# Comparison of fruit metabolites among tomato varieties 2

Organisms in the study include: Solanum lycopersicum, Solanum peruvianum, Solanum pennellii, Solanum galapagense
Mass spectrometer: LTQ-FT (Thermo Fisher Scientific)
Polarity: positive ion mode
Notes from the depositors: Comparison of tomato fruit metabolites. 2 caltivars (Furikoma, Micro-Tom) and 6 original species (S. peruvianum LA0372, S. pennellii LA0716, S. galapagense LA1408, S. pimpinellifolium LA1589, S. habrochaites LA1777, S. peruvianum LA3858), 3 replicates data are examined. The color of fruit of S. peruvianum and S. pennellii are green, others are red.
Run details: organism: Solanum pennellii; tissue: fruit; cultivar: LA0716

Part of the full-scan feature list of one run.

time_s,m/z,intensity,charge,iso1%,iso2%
730,443.187,4.7e4,-,-,-
730,176.092,4.6e4,-,-,-
730,269.101,3.7e4,-,-,-
730,195.088,1.6e4,-,-,-
735,313.175,2.5e4,-,-,-
735,380.300,2.2e4,-,-,-
736,173.128,1.8e5,1,8,-
736,179.118,8.5e4,-,-,-
736,810.373,1.2e4,-,-,-
738,610.211,1.2e4,-,-,-
740,179.118,2.5e4,-,-,-
740,142.097,1.2e4,-,-,-
742,253.128,4.6e4,-,-,-
742,810.397,3.6e4,-,-,-
742,540.611,2.9e4,-,-,-
742,378.038,1.8e4,-,-,-
744,185.165,3.5e4,-,-,-
744,391.284,1.2e4,-,-,-
745,235.180,1.8e5,1,16,-
748,284.094,1.0e5,-,-,-
748,158.160,3.2e4,-,-,-
748,376.030,1.6e4,-,-,-
748,284.090,1.6e4,-,-,-
748,381.035,1.4e4,-,-,-
750,369.322,9.8e4,-,-,-
753,476.122,1.5e4,-,-,-
753,327.119,1.3e4,-,-,-
754,380.033,7.8e4,-,-,-
754,236.184,2.7e4,-,-,-
754,270.155,2.0e4,-,-,-
756,286.092,6.1e4,-,-,-
756,190.071,4.2e4,-,-,-
758,267.107,2.3e4,-,-,-
758,235.178,1.3e4,-,-,-
761,284.134,4.4e4,-,-,-
761,810.900,2.3e4,-,-,-
761,1118.721,1.6e4,-,-,-
763,267.107,7.4e4,-,-,-
763,380.027,1.3e4,-,-,-
765,379.038,4.2e4,-,-,-
